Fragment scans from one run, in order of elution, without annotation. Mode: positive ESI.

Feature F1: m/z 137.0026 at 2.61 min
77.986 ... 17; 78.995 ... 5; 86.004 ... 37; 86.992 ... 61; 87.112 ... 5
87.995 ... 14; 92.909 ... 5; 95.010 ... 100; 95.999 ... 87; 97.006 ... 7
104.014 ... 29; 105.011 ... 5; 108.009 ... 3; 108.999 ... 4; 116.006 ... 18
116.136 ... 6; 120.001 ... 3; 125.011 ... 6

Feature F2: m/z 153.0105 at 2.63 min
74.929 ... 14; 78.995 ... 49; 79.020 ... 20; 90.946 ... 12; 95.028 ... 9
97.008 ... 100; 101.012 ... 26; 104.996 ... 26; 106.973 ... 8; 108.992 ... 12
110.018 ... 9; 118.017 ... 13; 120.994 ... 15; 122.970 ... 15; 132.957 ... 8
140.981 ... 40; 141.018 ... 24; 141.990 ... 28

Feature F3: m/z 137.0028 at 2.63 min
76.997 ... 35; 77.969 ... 3; 78.974 ... 4; 78.992 ... 6; 79.020 ... 5
86.003 ... 16; 86.993 ... 69; 88.002 ... 6; 95.009 ... 98; 95.071 ... 7
95.999 ... 100; 97.004 ... 12; 99.007 ... 12; 104.015 ... 42; 104.990 ... 4
108.011 ... 9; 116.006 ... 23; 125.011 ... 18

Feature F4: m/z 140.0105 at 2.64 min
78.996 ... 22; 79.017 ... 9; 80.991 ... 11; 90.987 ... 20; 95.997 ... 8
97.005 ... 100; 99.004 ... 78; 101.998 ... 12; 104.007 ... 9; 109.004 ... 13
109.978 ... 14; 110.010 ... 8; 110.980 ... 10; 117.013 ... 9; 119.017 ... 40
122.985 ... 14; 124.964 ... 37; 126.008 ... 13

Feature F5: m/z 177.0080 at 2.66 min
76.996 ... 4; 77.988 ... 5; 86.002 ... 25; 86.998 ... 15; 87.996 ... 6
95.009 ... 100; 96.005 ... 32; 97.004 ... 7; 104.015 ... 54; 105.014 ... 11
108.995 ... 7; 116.006 ... 25; 117.004 ... 14; 118.000 ... 13; 125.010 ... 10
126.011 ... 13; 146.010 ... 6; 147.006 ... 12

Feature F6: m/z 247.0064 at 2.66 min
90.903 ... 18; 125.001 ... 22; 125.975 ... 6; 126.922 ... 5; 140.996 ... 12
142.976 ... 7; 143.012 ... 45; 143.985 ... 37; 145.010 ... 6; 153.895 ... 27
159.007 ... 100; 168.918 ... 31; 168.993 ... 36; 171.905 ... 71; 186.929 ... 53
187.003 ... 90; 189.916 ... 16; 204.938 ... 8

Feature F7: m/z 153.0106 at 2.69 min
74.929 ... 25; 78.995 ... 21; 79.024 ... 25; 88.995 ... 14; 89.904 ... 13
90.978 ... 9; 97.009 ... 100; 101.014 ... 33; 104.998 ... 30; 110.018 ... 20
116.909 ... 13; 123.008 ... 33; 126.996 ... 11; 140.945 ... 10; 140.982 ... 47
141.019 ... 34; 141.989 ... 11; 146.975 ... 8

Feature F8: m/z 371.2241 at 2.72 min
81.067 ... 22; 107.049 ... 31; 131.090 ... 23; 143.084 ... 28; 145.098 ... 70
154.945 ... 73; 158.107 ... 27; 159.119 ... 31; 172.953 ... 49; 173.134 ... 33
189.090 ... 47; 190.966 ... 68; 191.108 ... 22; 232.953 ... 49; 250.967 ... 66
292.959 ... 22; 335.201 ... 44; 371.223 ... 100

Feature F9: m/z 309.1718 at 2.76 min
74.931 ... 69; 91.055 ... 17; 105.070 ... 20; 129.072 ... 28; 142.077 ... 16
143.086 ... 14; 147.080 ... 9; 152.946 ... 55; 170.957 ... 100; 172.956 ... 10
175.073 ... 18; 185.133 ... 41; 188.927 ... 11; 188.966 ... 79; 203.142 ... 11
230.958 ... 18; 248.973 ... 21; 250.970 ... 11

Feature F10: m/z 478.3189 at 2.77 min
173.016 ... 1; 216.139 ... 3; 235.156 ... 3; 236.162 ... 1; 244.174 ... 1
249.168 ... 1; 260.170 ... 2; 262.182 ... 2; 334.208 ... 1; 360.244 ... 2
362.232 ... 2; 414.295 ... 2; 432.309 ... 4; 442.299 ... 7; 443.289 ... 1
460.309 ... 21; 461.311 ... 8; 478.316 ... 100

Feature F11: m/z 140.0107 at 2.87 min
78.996 ... 8; 84.041 ... 8; 87.998 ... 15; 88.989 ... 33; 97.008 ... 65
99.005 ... 100; 104.959 ... 18; 106.954 ... 23; 107.012 ... 16; 111.991 ... 6
117.015 ... 29; 120.989 ... 12; 122.987 ... 17; 124.963 ... 35; 125.002 ... 23
125.970 ... 10; 129.966 ... 16

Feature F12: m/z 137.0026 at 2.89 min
76.996 ... 15; 77.989 ... 7; 78.012 ... 7; 78.990 ... 8; 86.002 ... 26
86.993 ... 73; 91.984 ... 4; 94.082 ... 4; 95.009 ... 100; 96.000 ... 63
102.951 ... 3; 103.996 ... 3; 104.014 ... 19; 105.002 ... 3; 105.938 ... 3
116.006 ... 43; 118.992 ... 3; 125.011 ... 16

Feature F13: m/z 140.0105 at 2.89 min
77.017 ... 16; 78.956 ... 11; 78.991 ... 12; 80.994 ... 9; 88.000 ... 10
92.990 ... 8; 96.969 ... 9; 97.007 ... 100; 99.003 ... 99; 104.958 ... 6
106.953 ... 19; 110.997 ... 12; 122.976 ... 13; 124.966 ... 41; 126.974 ... 5
127.000 ... 10

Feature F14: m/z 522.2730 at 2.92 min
84.079 ... 24; 100.077 ... 22; 102.093 ... 26; 119.085 ... 9; 128.073 ... 83
129.078 ... 9; 130.087 ... 22; 131.086 ... 7; 199.110 ... 7; 314.175 ... 13
332.188 ... 15; 360.180 ... 13; 374.199 ... 9; 420.203 ... 14; 438.210 ... 8
476.262 ... 37; 477.268 ... 14; 522.268 ... 100

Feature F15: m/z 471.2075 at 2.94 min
79.020 ... 100; 91.054 ... 18; 117.066 ... 14; 129.070 ... 37; 157.065 ... 12
157.103 ... 30; 158.073 ... 11; 161.060 ... 11; 165.070 ... 16; 167.085 ... 29
170.956 ... 11; 171.081 ... 13; 183.080 ... 16; 185.095 ... 31; 195.081 ... 26
213.096 ... 54; 241.087 ... 17; 259.101 ... 13

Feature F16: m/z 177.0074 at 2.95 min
76.996 ... 5; 77.989 ... 8; 78.986 ... 5; 86.002 ... 29; 86.997 ... 14
95.009 ... 100; 96.008 ... 22; 97.003 ... 12; 99.006 ... 3; 104.016 ... 50
105.012 ... 13; 116.006 ... 20; 117.003 ... 15; 118.001 ... 14; 118.994 ... 4
125.012 ... 7; 126.010 ... 5; 147.005 ... 7

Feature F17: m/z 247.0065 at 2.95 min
90.903 ... 28; 97.006 ... 7; 108.915 ... 7; 109.976 ... 7; 125.002 ... 15
125.972 ... 13; 140.997 ... 15; 142.979 ... 7; 143.014 ... 18; 143.983 ... 28
153.894 ... 31; 159.009 ... 80; 168.918 ... 31; 168.991 ... 27; 171.906 ... 52
186.929 ... 100; 187.003 ... 61; 189.914 ... 20

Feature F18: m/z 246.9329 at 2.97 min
90.901 ... 21; 108.914 ... 12; 109.980 ... 10; 125.002 ... 20; 125.973 ... 18
140.997 ... 20; 141.022 ... 8; 143.014 ... 75; 143.983 ... 38; 153.897 ... 39
159.007 ... 100; 168.919 ... 39; 168.993 ... 18; 171.905 ... 44; 186.929 ... 85
187.002 ... 43; 189.914 ... 31; 204.939 ... 18

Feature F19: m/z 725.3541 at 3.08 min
81.033 ... 16; 105.072 ... 12; 107.048 ... 20; 129.070 ... 20; 135.044 ... 20
141.071 ... 19; 143.087 ... 16; 154.076 ... 14; 169.102 ... 36; 171.084 ... 13
179.087 ... 14; 183.080 ... 15; 187.111 ... 16; 197.098 ... 45; 215.107 ... 33
225.093 ... 29; 243.102 ... 100; 261.116 ... 15

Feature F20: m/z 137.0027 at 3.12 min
76.996 ... 6; 77.987 ... 35; 86.003 ... 40; 86.993 ... 100; 87.988 ... 5
95.009 ... 91; 95.999 ... 65; 97.002 ... 11; 99.006 ... 4; 100.950 ... 5
102.955 ... 8; 104.013 ... 35; 105.016 ... 4; 109.988 ... 6; 116.006 ... 21
116.104 ... 4; 120.963 ... 4; 125.011 ... 14

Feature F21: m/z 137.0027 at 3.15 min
69.983 ... 3; 72.901 ... 3; 77.987 ... 10; 86.004 ... 9; 86.991 ... 62
87.928 ... 8; 88.001 ... 10; 90.036 ... 3; 92.119 ... 3; 95.009 ... 100
95.999 ... 72; 104.014 ... 35; 105.005 ... 6; 107.002 ... 6; 109.982 ... 5
116.006 ... 12; 123.949 ... 3; 125.011 ... 4

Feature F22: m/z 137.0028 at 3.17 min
76.999 ... 2; 77.988 ... 10; 79.017 ... 5; 86.004 ... 19; 86.992 ... 75
87.996 ... 8; 95.009 ... 100; 95.999 ... 47; 97.004 ... 2; 97.072 ... 2
99.010 ... 3; 102.951 ... 3; 104.014 ... 22; 105.006 ... 3; 107.002 ... 5
116.007 ... 9; 118.994 ... 2; 120.966 ... 2

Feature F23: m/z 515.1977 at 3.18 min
79.020 ... 100; 80.017 ... 9; 81.017 ... 7; 105.071 ... 5; 117.071 ... 6
128.066 ... 7; 131.087 ... 10; 143.087 ... 8; 146.099 ... 5; 153.065 ... 6
155.085 ... 10; 159.120 ... 5; 161.106 ... 7; 173.100 ... 5; 185.137 ... 7
199.081 ... 5; 212.082 ... 6; 250.962 ... 7

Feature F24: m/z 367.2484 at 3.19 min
142.042 ... 5; 161.066 ... 6; 164.084 ... 4; 170.969 ... 7; 174.074 ... 9
188.966 ... 6; 193.049 ... 13; 203.052 ... 5; 217.058 ... 4; 229.086 ... 7
235.059 ... 4; 247.096 ... 9; 250.084 ... 4; 254.111 ... 5; 277.078 ... 4
277.100 ... 5; 323.190 ... 5; 367.246 ... 100

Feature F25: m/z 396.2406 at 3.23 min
84.044 ... 24; 105.070 ... 73; 117.071 ... 28; 119.085 ... 20; 129.066 ... 52
131.086 ... 39; 143.090 ... 25; 145.066 ... 18; 157.062 ... 28; 159.118 ... 43
161.102 ... 21; 185.101 ... 17; 185.139 ... 28; 189.093 ... 40; 203.095 ... 17
258.015 ... 16; 308.191 ... 100; 309.187 ... 22

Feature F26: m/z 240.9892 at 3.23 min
84.958 ... 100; 88.933 ... 4; 102.969 ... 9; 103.987 ... 5; 120.983 ... 6
134.980 ... 6; 141.074 ... 4; 143.086 ... 3; 152.067 ... 4; 152.991 ... 6
155.026 ... 6; 162.976 ... 33; 180.963 ... 4; 180.988 ... 29; 183.123 ... 4
198.964 ... 5; 199.008 ... 6; 200.004 ... 5

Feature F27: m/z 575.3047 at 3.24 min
79.020 ... 100; 119.084 ... 24; 142.076 ... 17; 157.105 ... 19; 159.114 ... 20
183.114 ... 17; 185.135 ... 25; 213.129 ... 15; 231.139 ... 19; 233.133 ... 15
331.156 ... 32; 357.198 ... 16; 432.268 ... 23; 433.278 ... 15; 461.260 ... 20
479.275 ... 33; 480.282 ... 18; 497.079 ... 16

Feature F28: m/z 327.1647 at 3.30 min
79.020 ... 100; 105.071 ... 3; 117.072 ... 3; 121.065 ... 2; 128.064 ... 7
129.071 ... 5; 131.085 ... 3; 143.087 ... 11; 144.093 ... 2; 147.083 ... 4
155.062 ... 2; 157.103 ... 3; 159.118 ... 3; 175.076 ... 6; 185.134 ... 13
203.143 ... 2; 231.140 ... 5; 249.151 ... 3

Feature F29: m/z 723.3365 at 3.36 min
185.134 ... 2; 313.141 ... 46; 314.145 ... 7; 373.163 ... 100; 374.167 ... 17
375.170 ... 1

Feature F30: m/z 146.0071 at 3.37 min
72.936 ... 38; 77.986 ... 46; 86.000 ... 21; 86.990 ... 50; 90.948 ... 12
95.007 ... 76; 95.999 ... 64; 97.006 ... 27; 102.948 ... 17; 104.014 ... 100
108.958 ... 15; 116.008 ... 18; 116.915 ... 20; 117.974 ... 15; 118.000 ... 24
118.907 ... 27; 134.920 ... 25; 135.918 ... 11

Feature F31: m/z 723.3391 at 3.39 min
135.001 ... 1; 143.092 ... 2; 185.130 ... 2; 189.077 ... 1; 313.141 ... 35
314.146 ... 8; 323.119 ... 1; 373.164 ... 100; 373.198 ... 49; 374.166 ... 19
374.203 ... 7; 374.300 ... 1; 375.162 ... 3; 375.208 ... 1; 389.150 ... 1
391.056 ... 2; 453.474 ... 1; 454.980 ... 1

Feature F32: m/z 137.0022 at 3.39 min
71.002 ... 5; 77.989 ... 17; 78.994 ... 6; 86.002 ... 34; 86.961 ... 6
86.992 ... 79; 87.932 ... 10; 87.992 ... 14; 95.009 ... 100; 95.999 ... 73
97.001 ... 6; 99.007 ... 5; 102.008 ... 7; 104.014 ... 38; 106.011 ... 6
107.001 ... 8; 116.008 ... 16; 125.011 ... 9

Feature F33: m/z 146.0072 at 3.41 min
70.958 ... 5; 74.973 ... 4; 76.999 ... 6; 77.987 ... 31; 86.003 ... 28
86.992 ... 48; 87.925 ... 4; 87.987 ... 14; 88.968 ... 5; 93.078 ... 8
95.010 ... 100; 95.999 ... 40; 99.004 ... 8; 103.053 ... 6; 104.015 ... 61
115.053 ... 4; 115.985 ... 5; 134.921 ... 10

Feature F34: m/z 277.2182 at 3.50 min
76.934 ... 14; 77.039 ... 25; 79.052 ... 48; 81.070 ... 30; 93.054 ... 12
93.069 ... 72; 95.037 ... 11; 105.045 ... 48; 105.070 ... 27; 107.086 ... 21
109.104 ... 26; 117.072 ... 11; 121.102 ... 79; 122.107 ... 34; 133.103 ... 14
135.118 ... 100; 149.133 ... 12; 173.135 ... 12

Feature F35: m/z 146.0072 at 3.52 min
77.984 ... 14; 86.003 ... 58; 86.993 ... 63; 90.947 ... 21; 91.946 ... 6
95.010 ... 100; 95.115 ... 13; 95.998 ... 48; 97.004 ... 22; 103.927 ... 14
104.016 ... 8; 116.006 ... 17; 125.012 ... 37; 126.007 ... 13; 130.046 ... 22
132.939 ... 17; 135.921 ... 16

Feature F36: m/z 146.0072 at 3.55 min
71.928 ... 11; 79.982 ... 14; 86.006 ... 100; 86.991 ... 64; 88.968 ... 9
95.010 ... 56; 98.988 ... 8; 104.017 ... 26; 116.005 ... 60; 117.909 ... 12
121.967 ... 15; 124.920 ... 10; 125.008 ... 9; 125.922 ... 12; 128.973 ... 12
134.919 ... 7

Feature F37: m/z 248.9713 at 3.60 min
91.056 ... 15; 92.901 ... 50; 119.088 ... 22; 128.061 ... 17; 131.086 ... 19
137.935 ... 17; 143.015 ... 23; 143.088 ... 23; 146.091 ... 15; 153.897 ... 18
155.890 ... 25; 157.105 ... 13; 170.917 ... 46; 173.903 ... 100; 185.127 ... 14
188.925 ... 91; 191.918 ... 34; 195.107 ... 13

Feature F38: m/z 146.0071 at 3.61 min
73.981 ... 10; 76.997 ... 7; 77.987 ... 22; 85.981 ... 8; 86.001 ... 24
86.992 ... 17; 95.009 ... 100; 95.998 ... 63; 100.946 ... 6; 104.015 ... 34
105.955 ... 8; 108.012 ... 7; 118.000 ... 7; 120.967 ... 9; 125.012 ... 11
125.969 ... 8; 134.922 ... 8; 136.912 ... 10

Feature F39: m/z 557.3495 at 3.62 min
105.069 ... 23; 131.082 ... 33; 143.051 ... 100; 156.094 ... 20; 159.119 ... 35
171.083 ... 18; 181.099 ... 29; 185.063 ... 40; 193.102 ... 26; 207.123 ... 22
221.132 ... 32; 261.166 ... 21; 315.203 ... 33; 343.192 ... 22; 401.299 ... 19
403.255 ... 27; 459.323 ... 19; 503.339 ... 43

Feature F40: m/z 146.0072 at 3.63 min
71.926 ... 14; 72.938 ... 27; 73.934 ... 13; 86.002 ... 34; 86.992 ... 100
90.947 ... 50; 95.009 ... 85; 96.002 ... 23; 97.005 ... 11; 104.014 ... 89
104.044 ... 10; 115.052 ... 11; 116.907 ... 14; 116.982 ... 12; 119.915 ... 11
132.926 ... 11; 134.922 ... 22; 141.915 ... 10

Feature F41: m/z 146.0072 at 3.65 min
70.951 ... 21; 72.937 ... 38; 78.986 ... 15; 81.996 ... 18; 86.004 ... 39
86.994 ... 100; 95.010 ... 71; 96.000 ... 61; 100.946 ... 18; 104.015 ... 88
105.015 ... 17; 106.013 ... 18; 108.012 ... 17; 108.958 ... 24; 116.006 ... 59
125.009 ... 15; 128.974 ... 20; 134.919 ... 29

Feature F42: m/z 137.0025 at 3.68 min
77.987 ... 22; 78.986 ... 4; 80.011 ... 7; 86.002 ... 19; 86.993 ... 100
87.998 ... 6; 95.009 ... 96; 95.115 ... 4; 95.999 ... 90; 97.924 ... 3
99.004 ... 8; 104.015 ... 45; 105.000 ... 2; 106.013 ... 2; 116.007 ... 21
120.960 ... 2; 125.012 ... 14; 127.015 ... 2

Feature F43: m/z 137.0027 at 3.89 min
77.952 ... 4; 77.988 ... 25; 78.067 ... 4; 78.112 ... 4; 86.002 ... 16
86.993 ... 53; 91.984 ... 4; 92.986 ... 3; 95.009 ... 100; 95.998 ... 41
97.008 ... 4; 102.960 ... 3; 104.014 ... 25; 105.005 ... 7; 106.999 ... 5
116.005 ... 11; 118.003 ... 4; 118.994 ... 5

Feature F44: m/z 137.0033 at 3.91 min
77.000 ... 8; 77.987 ... 31; 79.020 ... 10; 80.992 ... 5; 86.004 ... 13
86.993 ... 71; 88.000 ... 9; 89.032 ... 2; 91.974 ... 4; 94.982 ... 7
95.008 ... 100; 95.036 ... 3; 96.000 ... 93; 97.004 ... 10; 104.013 ... 47
109.007 ... 6; 116.007 ... 11; 134.976 ... 4

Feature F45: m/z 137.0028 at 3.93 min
71.007 ... 8; 76.996 ... 8; 77.989 ... 22; 78.993 ... 4; 80.018 ... 4
86.005 ... 8; 86.992 ... 41; 87.926 ... 6; 87.997 ... 7; 95.010 ... 100
96.000 ... 45; 104.014 ... 23; 107.000 ... 12; 116.007 ... 22; 124.872 ... 5
125.014 ... 7; 134.944 ... 5; 134.980 ... 4

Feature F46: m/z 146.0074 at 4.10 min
76.997 ... 44; 77.979 ... 18; 86.006 ... 53; 86.992 ... 24; 91.948 ... 13
95.009 ... 77; 96.002 ... 24; 104.015 ... 100; 116.969 ... 20; 116.994 ... 28
122.968 ... 12

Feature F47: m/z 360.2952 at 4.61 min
79.019 ... 100; 83.081 ... 22; 92.948 ... 9; 95.085 ... 14; 97.065 ... 13
139.117 ... 14; 148.099 ... 11; 170.964 ... 15; 172.958 ... 9; 198.185 ... 10
242.081 ... 9; 271.886 ... 12; 272.880 ... 17; 282.279 ... 82; 283.281 ... 13
290.897 ... 10; 299.883 ... 17; 300.879 ... 29

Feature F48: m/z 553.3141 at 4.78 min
79.020 ... 9; 147.119 ... 7; 175.017 ... 5; 225.046 ... 16; 251.047 ... 81
252.048 ... 6; 285.018 ... 7; 299.061 ... 14; 307.110 ... 46; 308.116 ... 10
355.070 ... 12; 363.172 ... 100; 364.178 ... 15; 371.102 ... 10; 419.238 ... 44
420.243 ... 13; 475.296 ... 43; 476.301 ... 8

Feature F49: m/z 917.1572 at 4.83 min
93.070 ... 6; 95.084 ... 8; 107.082 ... 6; 119.089 ... 8; 157.094 ... 6
173.132 ... 7; 175.149 ... 10; 189.166 ... 12; 201.163 ... 13; 203.180 ... 9
239.177 ... 6; 295.246 ... 7; 313.257 ... 12; 314.258 ... 9; 435.326 ... 44
436.325 ... 7; 475.321 ... 100; 476.323 ... 40

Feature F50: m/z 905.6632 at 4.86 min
93.072 ... 33; 95.086 ... 19; 109.103 ... 21; 123.116 ... 19; 127.076 ... 12
139.074 ... 17; 147.116 ... 15; 159.042 ... 15; 187.149 ... 30; 198.135 ... 12
203.180 ... 37; 313.254 ... 71; 314.257 ... 16; 435.328 ... 100; 436.293 ... 15
436.323 ... 20; 453.335 ... 30; 524.267 ... 12

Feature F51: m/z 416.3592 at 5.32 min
79.020 ... 51; 81.015 ... 10; 81.073 ... 11; 97.101 ... 12; 99.116 ... 13
107.089 ... 19; 108.094 ... 18; 110.072 ... 10; 129.071 ... 11; 152.951 ... 13
159.013 ... 14; 228.855 ... 11; 240.236 ... 11; 296.332 ... 16; 303.310 ... 23
321.316 ... 34; 338.343 ... 100; 359.196 ... 17

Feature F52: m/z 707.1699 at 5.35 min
125.102 ... 1; 153.095 ... 1; 165.100 ... 1; 225.044 ... 3; 227.043 ... 1
228.043 ... 1; 236.149 ... 2; 285.015 ... 1; 299.063 ... 1; 301.063 ... 2
302.058 ... 1; 357.065 ... 2; 358.067 ... 2; 363.024 ... 1; 375.099 ... 2
432.087 ... 1; 433.078 ... 1; 707.174 ... 100

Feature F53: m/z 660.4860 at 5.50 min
98.059 ... 3; 131.094 ... 4; 144.065 ... 4; 149.063 ... 4; 169.103 ... 4
240.886 ... 3; 282.318 ... 41; 283.325 ... 6; 296.332 ... 4; 298.310 ... 10
323.307 ... 3; 353.269 ... 3; 368.331 ... 3; 484.411 ... 3; 515.429 ... 4
558.411 ... 3; 559.416 ... 4; 660.489 ... 100

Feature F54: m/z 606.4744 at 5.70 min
105.062 ... 10; 114.056 ... 10; 120.088 ... 12; 130.157 ... 11; 144.064 ... 21
175.038 ... 13; 188.791 ... 13; 254.284 ... 100; 255.287 ... 16; 270.277 ... 56
296.289 ... 15; 340.282 ... 26; 437.200 ... 14; 490.435 ... 12; 518.424 ... 56
519.425 ... 13; 527.139 ... 10; 606.476 ... 47

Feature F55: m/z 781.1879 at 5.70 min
109.104 ... 5; 135.076 ... 4; 169.066 ... 5; 184.981 ... 4; 226.040 ... 4
229.971 ... 6; 285.756 ... 5; 347.265 ... 4; 355.075 ... 7; 357.064 ... 6
362.030 ... 4; 371.162 ... 4; 373.108 ... 4; 375.100 ... 4; 503.214 ... 4
698.520 ... 6; 703.812 ... 4; 781.189 ... 100

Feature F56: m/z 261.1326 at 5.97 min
95.075 ... 3; 104.904 ... 4; 110.098 ... 4; 122.940 ... 3; 123.049 ... 3
128.063 ... 4; 132.056 ... 4; 134.979 ... 4; 150.927 ... 6; 156.962 ... 3
170.847 ... 4; 170.995 ... 16; 180.991 ... 6; 194.007 ... 9; 210.888 ... 6
245.154 ... 3; 251.911 ... 6; 261.131 ... 100

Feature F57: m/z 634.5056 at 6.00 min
70.065 ... 2; 84.043 ... 3; 105.071 ... 4; 266.283 ... 4; 282.317 ... 100
283.318 ... 13; 298.312 ... 45; 299.315 ... 5; 304.300 ... 4; 322.310 ... 59
323.316 ... 12; 352.322 ... 3; 368.316 ... 15; 369.318 ... 2; 546.456 ... 49
547.456 ... 13; 548.456 ... 2; 634.510 ... 11

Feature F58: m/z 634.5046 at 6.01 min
71.083 ... 3; 90.979 ... 3; 105.071 ... 7; 266.279 ... 3; 282.316 ... 100
283.316 ... 13; 298.310 ... 59; 299.317 ... 7; 304.300 ... 7; 322.310 ... 67
323.310 ... 16; 324.321 ... 4; 368.317 ... 18; 369.317 ... 7; 546.453 ... 45
547.463 ... 15; 548.478 ... 5; 634.497 ... 6

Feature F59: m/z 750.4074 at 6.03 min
269.093 ... 2; 331.142 ... 3; 333.063 ... 3; 387.211 ... 2; 447.155 ... 2
471.134 ... 2; 487.180 ... 3; 637.296 ... 2; 653.325 ... 3; 677.323 ... 1
693.349 ... 13; 694.349 ... 4; 695.353 ... 5; 709.286 ... 3; 709.384 ... 100
710.389 ... 40; 711.386 ... 36; 712.390 ... 7

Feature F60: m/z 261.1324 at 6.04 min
92.948 ... 5; 105.035 ... 5; 117.072 ... 4; 121.066 ... 5; 133.975 ... 9
143.087 ... 5; 152.954 ... 8; 152.987 ... 7; 154.947 ... 12; 155.962 ... 5
156.964 ... 4; 160.019 ... 6; 161.100 ... 4; 171.002 ... 12; 194.008 ... 10
237.899 ... 4; 238.875 ... 6; 261.130 ... 100

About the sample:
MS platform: Maxis II HD Bruker q-TOF
Run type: standard
Title: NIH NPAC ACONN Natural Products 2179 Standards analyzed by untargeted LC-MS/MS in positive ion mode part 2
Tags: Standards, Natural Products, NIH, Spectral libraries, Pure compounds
